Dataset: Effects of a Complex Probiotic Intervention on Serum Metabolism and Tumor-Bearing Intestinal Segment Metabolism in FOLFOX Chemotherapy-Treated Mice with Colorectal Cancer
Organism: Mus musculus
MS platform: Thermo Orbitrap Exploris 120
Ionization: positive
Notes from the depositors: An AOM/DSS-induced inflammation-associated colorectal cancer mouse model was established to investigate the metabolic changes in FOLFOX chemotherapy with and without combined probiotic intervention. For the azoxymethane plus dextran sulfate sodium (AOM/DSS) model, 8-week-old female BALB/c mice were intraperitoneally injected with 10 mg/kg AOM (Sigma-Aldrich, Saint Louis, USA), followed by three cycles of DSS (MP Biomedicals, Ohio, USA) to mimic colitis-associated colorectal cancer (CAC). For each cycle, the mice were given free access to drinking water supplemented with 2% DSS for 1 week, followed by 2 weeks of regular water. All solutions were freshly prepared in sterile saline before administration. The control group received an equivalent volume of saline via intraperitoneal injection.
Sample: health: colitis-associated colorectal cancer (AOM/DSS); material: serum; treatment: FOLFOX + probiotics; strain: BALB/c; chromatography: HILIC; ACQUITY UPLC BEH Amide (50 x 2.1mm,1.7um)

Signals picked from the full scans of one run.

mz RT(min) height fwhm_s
76.618 1.78 7.2e6 7
508.376 1.78 4.4e6 6
568.339 1.79 1.3e8 7
675.543 1.80 4.8e7 6
1091.703 1.80 1.0e7 4
300.199 1.80 5.7e6 5
544.339 1.81 1.3e8 6
608.465 1.81 2.9e7 5
1067.703 1.81 1.4e7 4
494.360 1.81 4.2e6 5
566.322 1.81 3.6e6 5
524.371 1.82 1.0e9 5
1047.734 1.82 6.4e7 4
546.354 1.82 4.1e7 5
1045.718 1.82 3.2e7 4
562.327 1.82 1.4e7 5
606.449 1.82 5.7e6 5
594.449 1.82 5.1e6 5
522.355 1.83 2.4e8 5
1043.703 1.83 3.5e7 3
480.345 1.83 2.3e7 5
74.096 1.83 9.9e6 7
112.050 1.83 4.3e6 2
510.355 1.85 3.7e7 5
580.434 1.85 1.9e7 5
1042.689 1.85 6.1e6 6
520.340 1.86 3.5e8 5
466.329 1.86 1.3e7 5
112.050 1.86 1.1e7 3
542.321 1.86 7.9e6 5
1005.687 1.86 7.0e6 3
578.417 1.86 6.1e6 5
110.186 1.86 5.1e6 3
829.679 1.86 3.4e6 8
496.340 1.87 1.5e9 5
991.672 1.87 1.5e8 3
1015.672 1.87 6.5e7 3
518.322 1.87 3.7e7 4
534.295 1.87 1.9e7 4
526.293 1.87 1.1e7 4
723.430 1.87 9.4e6 3
558.295 1.87 4.9e6 5
184.069 1.87 4.7e6 5
1013.654 1.87 3.4e6 3
1063.672 1.88 8.3e7 3
552.402 1.88 2.6e7 4
590.321 1.88 1.5e7 3
1087.672 1.88 1.3e7 3
494.325 1.88 1.0e7 4
572.371 1.88 5.9e6 4
502.292 1.88 5.6e6 4
568.340 1.89 6.0e8 5
1039.672 1.89 4.1e7 3
550.386 1.89 3.2e7 5
1135.672 1.89 1.2e7 3
606.295 1.89 9.5e6 4
1020.706 1.90 8.2e7 3
538.386 1.90 4.6e7 5
1111.672 1.90 1.4e7 3
566.322 1.90 1.0e7 4
719.569 1.90 8.8e6 5
482.323 1.90 7.0e6 4
438.298 1.90 5.9e6 3
113.301 1.90 5.6e6 3
1073.751 1.90 4.7e6 3
582.294 1.90 4.4e6 4
566.455 1.90 4.1e6 5
751.462 1.90 3.5e6 3
1075.764 1.90 3.5e6 5
544.339 1.91 4.0e8 5
546.354 1.91 9.6e7 4
1091.703 1.91 8.7e7 3
1067.703 1.91 8.0e7 3
562.326 1.91 3.2e7 4
1089.687 1.91 1.1e7 4
1061.748 1.91 7.3e6 3
717.553 1.91 4.0e6 5
1047.734 1.92 3.9e8 4
116.416 1.92 1.6e7 3
548.372 1.92 1.5e7 5
116.527 1.92 8.0e6 4
1066.689 1.92 7.0e6 6
928.589 1.92 6.2e6 3
506.361 1.92 5.4e6 5
721.583 1.92 4.8e6 4
536.371 1.92 4.1e6 5
524.371 1.94 4.2e9 5
904.590 1.94 1.3e8 3
1045.718 1.94 1.3e8 4
627.534 1.94 5.8e7 3
887.564 1.94 3.1e7 3
100.511 1.94 5.2e6 3
902.575 1.94 4.9e6 3
116.192 1.94 4.1e6 4
525.441 1.94 3.8e6 3
525.307 1.94 3.2e6 4
522.355 1.95 7.5e8 4
1043.703 1.95 1.0e8 3
1033.718 1.95 2.2e7 3
538.424 1.95 7.1e6 4
115.968 1.95 3.5e6 3
1019.702 1.96 2.6e8 3
510.355 1.96 1.3e8 4
1041.686 1.96 3.1e7 3
113.413 1.96 5.2e6 4
1031.702 1.96 5.1e6 3
1029.687 1.96 4.7e6 3
560.312 1.96 4.0e6 5
520.340 1.97 8.5e8 4
1005.686 1.97 3.1e7 3
1039.672 1.97 2.2e7 4
876.559 1.97 1.6e7 3
110.297 1.97 1.1e7 2
542.321 1.97 9.6e6 5
599.501 1.97 7.0e6 3
1015.672 1.98 2.4e8 3
526.292 1.98 3.1e7 3
137.046 1.98 1.8e7 3
112.853 1.98 9.0e6 3
1021.627 1.98 8.3e6 3
508.341 1.98 6.5e6 4
558.295 1.98 6.1e6 5
112.965 1.98 4.7e6 3
496.340 1.99 5.5e9 4
991.672 1.99 9.7e8 4
518.322 1.99 6.7e7 5
110.186 1.99 4.7e7 3
534.295 1.99 4.6e7 5
110.298 1.99 2.4e7 3
880.590 1.99 1.4e7 3
478.328 1.99 8.6e6 5
878.572 1.99 7.3e6 3
603.536 1.99 6.7e6 3
110.409 1.99 6.2e6 4
863.563 1.99 3.4e6 2
502.292 2.00 2.0e7 3
510.390 2.00 1.2e7 4
1013.655 2.00 9.5e6 4
997.625 2.00 6.5e6 3
1029.627 2.00 3.5e6 4
494.324 2.01 5.5e7 5
852.559 2.01 1.9e7 3
989.656 2.01 1.9e7 4
977.652 2.01 1.8e7 3
575.503 2.01 9.7e6 3
835.532 2.01 6.1e6 2
1003.715 2.01 4.4e6 3
482.325 2.02 6.5e7 3
508.376 2.02 2.1e7 4
480.309 2.02 1.7e7 3
537.169 2.02 6.3e6 4
975.638 2.02 5.8e6 3
478.293 2.03 3.7e7 3
137.046 2.03 3.0e7 4
269.088 2.03 1.1e7 6
949.625 2.03 6.4e6 2
973.624 2.03 5.6e6 3
506.360 2.03 4.5e6 3
492.308 2.03 3.3e6 3
482.360 2.05 1.2e8 3
454.293 2.05 6.2e7 3
468.309 2.05 3.1e7 3
291.070 2.05 7.7e6 5
476.275 2.05 3.8e6 3
758.569 2.05 3.6e6 8
504.343 2.05 3.4e6 3
307.044 2.06 1.4e7 5
468.343 2.06 8.7e6 3
74.096 2.08 5.0e6 14
386.290 2.10 3.2e6 3
540.366 2.15 6.4e6 3
487.179 2.26 4.7e6 4
112.051 2.26 4.1e6 4
244.093 2.26 3.9e6 4
260.186 2.28 1.1e7 3
280.155 2.40 4.3e6 3
246.170 2.43 1.1e7 4
190.098 2.43 7.2e6 5
173.071 2.43 5.3e6 5
132.102 2.52 4.6e6 3
603.293 2.54 1.5e7 2
621.304 2.54 8.4e6 2
111.055 2.54 7.4e6 29
638.331 2.54 3.4e6 2
232.154 2.58 5.1e7 3
104.107 2.58 3.7e7 3
166.086 2.58 3.4e7 4
104.107 2.63 2.1e8 3
135.121 2.63 1.2e7 3
105.110 2.63 1.1e7 4
188.071 2.63 1.0e7 3
205.097 2.63 5.5e6 3
86.096 2.64 9.2e6 6
89.115 2.64 3.7e6 5
221.186 2.65 4.9e7 3
118.086 2.66 1.8e8 3
235.165 2.66 2.8e7 3
119.089 2.66 9.9e6 3
127.143 2.66 5.6e6 3
273.121 2.66 3.5e6 3
220.118 2.66 3.4e6 3
257.147 2.67 2.5e7 3
140.068 2.67 6.1e6 4
156.042 2.67 4.8e6 4
132.102 2.73 4.3e7 4
86.096 2.73 1.9e7 3
111.055 2.74 3.5e6 17
179.005 2.75 1.3e7 3
282.120 2.78 8.1e6 3
205.068 2.78 6.5e6 3
230.139 2.78 5.6e6 3
138.055 2.80 7.6e7 3
218.139 2.80 4.2e7 3
160.037 2.80 8.8e6 3
203.053 2.81 3.1e7 5
219.027 2.81 3.9e6 5
391.102 2.84 4.2e6 6
150.058 2.85 1.3e7 5
407.076 2.85 4.3e6 6
126.022 2.86 5.1e7 3
175.119 2.86 6.1e6 12
139.050 2.87 1.2e7 3
126.022 2.88 1.5e8 2
251.037 2.88 1.6e7 3
501.066 2.88 1.1e7 3
626.080 2.88 9.0e6 3
751.095 2.88 3.5e6 3
376.051 2.88 3.3e6 3
157.097 2.90 3.5e6 3
138.055 2.91 7.2e6 3
395.025 2.91 5.5e6 3
387.036 2.91 4.0e6 3
203.053 2.93 2.6e7 3
106.086 2.93 6.8e6 3
391.102 2.93 4.6e6 4
219.027 2.93 3.9e6 3
407.076 2.94 4.9e6 5
104.071 2.95 3.1e7 4
118.086 2.97 4.3e7 3
229.155 2.98 3.8e7 3
188.128 2.98 3.9e6 3
204.123 3.02 7.3e7 3
242.079 3.03 7.4e7 3
445.195 3.03 2.2e7 3
183.005 3.03 1.2e7 3
438.033 3.03 1.1e7 3
543.172 3.03 1.0e7 2
633.987 3.03 5.1e6 2
136.940 3.04 6.1e7 4
176.875 3.04 5.1e7 5
234.917 3.04 3.8e7 4
332.894 3.04 3.5e7 3
340.056 3.04 2.0e7 3
528.848 3.04 1.1e7 3
536.010 3.04 8.2e6 3
430.871 3.04 7.2e6 3
626.826 3.04 6.5e6 3
470.806 3.04 5.8e6 3
290.884 3.04 5.1e6 4
372.829 3.04 4.9e6 3
666.761 3.04 3.7e6 3
568.783 3.04 3.3e6 3
94.930 3.05 1.4e7 6
191.982 3.05 5.0e6 3
116.071 3.09 6.5e6 9
120.102 3.11 4.3e6 9
198.087 3.14 3.2e6 2
248.149 3.18 3.1e7 3
133.061 3.18 7.9e6 3
115.050 3.18 7.5e6 3
218.139 3.21 7.0e6 2
76.076 3.22 2.9e7 4
151.144 3.22 1.1e7 2
160.201 3.23 2.5e7 3
84.126 3.23 6.3e6 2
159.194 3.23 3.3e6 3
85.132 3.25 5.1e7 4
169.257 3.25 1.9e7 3
168.251 3.25 4.8e6 3
316.920 3.29 1.1e7 2
234.918 3.29 4.5e6 3
520.919 3.29 4.3e6 2
128.953 3.30 5.5e7 6
603.931 3.30 4.2e6 2
75.446 3.30 3.9e6 2
820.920 3.30 3.4e6 3
779.918 3.30 3.3e6 3
738.916 3.30 3.2e6 2
697.915 3.30 3.2e6 3
621.473 3.31 4.5e6 6
186.995 3.32 2.5e8 7
104.992 3.32 2.5e8 7
743.976 3.32 1.7e7 6
907.982 3.32 1.3e7 5
1030.987 3.32 1.1e7 5
896.503 3.32 8.7e6 4
937.505 3.32 7.7e6 4
978.507 3.32 6.6e6 4
925.524 3.32 6.6e6 3
908.484 3.32 6.3e6 5
1071.989 3.32 5.5e6 5
1060.510 3.32 4.8e6 4
485.986 3.32 4.0e6 5
990.487 3.32 3.8e6 5
1101.513 3.32 3.5e6 3
268.998 3.33 6.4e8 6
433.004 3.33 3.6e8 5
515.007 3.33 3.3e8 5
597.010 3.33 2.5e8 4
679.013 3.33 2.1e8 4
351.001 3.33 1.8e8 5
761.016 3.33 1.7e8 4
843.019 3.33 1.3e8 4
925.022 3.33 7.9e7 4
702.974 3.33 7.4e7 6
784.977 3.33 6.4e7 6
1007.026 3.33 5.5e7 4
866.980 3.33 5.0e7 5
567.989 3.33 5.0e7 5
526.988 3.33 4.5e7 5
649.992 3.33 3.6e7 4
608.991 3.33 3.6e7 5
948.984 3.33 3.5e7 5
690.994 3.33 3.2e7 5
731.995 3.33 2.8e7 4
772.997 3.33 2.6e7 4
1089.029 3.33 2.4e7 4
802.017 3.33 2.3e7 3
855.000 3.33 2.1e7 4
813.998 3.33 2.0e7 4
720.015 3.33 2.0e7 4
896.001 3.33 1.7e7 4
884.021 3.33 1.6e7 4
568.491 3.33 1.5e7 5
937.003 3.33 1.4e7 4
650.494 3.33 1.2e7 4
978.005 3.33 1.2e7 4
527.490 3.33 1.2e7 5
1171.033 3.33 1.2e7 3
732.497 3.33 1.2e7 4
609.492 3.33 1.2e7 5
75.446 3.33 1.1e7 3
691.495 3.33 1.1e7 5
773.499 3.33 1.1e7 4
843.521 3.33 1.0e7 3
1019.007 3.33 9.9e6 4
966.024 3.33 9.9e6 4
855.501 3.33 9.8e6 4
638.012 3.33 9.7e6 4
761.517 3.33 9.5e6 3
802.519 3.33 8.8e6 4
84.558 3.33 8.3e6 3
1060.009 3.33 8.3e6 4
1048.029 3.33 7.9e6 3
720.517 3.33 7.6e6 3
1112.990 3.33 6.8e6 5
1101.011 3.33 6.5e6 3
1142.012 3.33 6.0e6 4
679.515 3.33 5.9e6 4
1019.509 3.33 5.4e6 4
1007.528 3.33 5.0e6 3
949.485 3.33 4.5e6 5
1048.530 3.33 4.1e6 3
1130.032 3.33 3.9e6 3
1194.995 3.33 3.9e6 5
1031.489 3.33 3.8e6 4
638.514 3.33 3.6e6 4
1183.014 3.33 3.4e6 4
1153.993 3.33 3.4e6 4
102.781 3.33 3.3e6 4
1089.532 3.33 3.3e6 3
620.971 3.34 7.9e7 6
825.979 3.34 1.5e7 5
989.986 3.34 7.2e6 5
744.478 3.34 6.5e6 5
826.481 3.34 6.2e6 5
867.482 3.34 6.2e6 5
785.479 3.34 5.7e6 5
78.109 3.34 3.6e6 5
538.968 3.35 8.9e7 7
456.965 3.35 6.1e7 7
579.970 3.35 1.9e7 6
661.973 3.35 1.7e7 6
837.959 3.35 9.4e6 5
703.476 3.35 7.2e6 5
919.963 3.35 6.6e6 5
960.964 3.35 6.6e6 5
472.997 3.35 5.9e6 7
539.470 3.35 5.5e6 6
1001.966 3.35 5.1e6 5
662.475 3.35 5.1e6 5
580.472 3.35 4.9e6 6
879.462 3.35 3.5e6 5
950.963 3.35 3.5e6 7
920.464 3.35 3.2e6 5
292.959 3.36 6.7e7 8
374.962 3.36 5.1e7 7
808.939 3.36 2.0e7 7
497.967 3.36 1.3e7 7
890.942 3.36 1.3e7 7
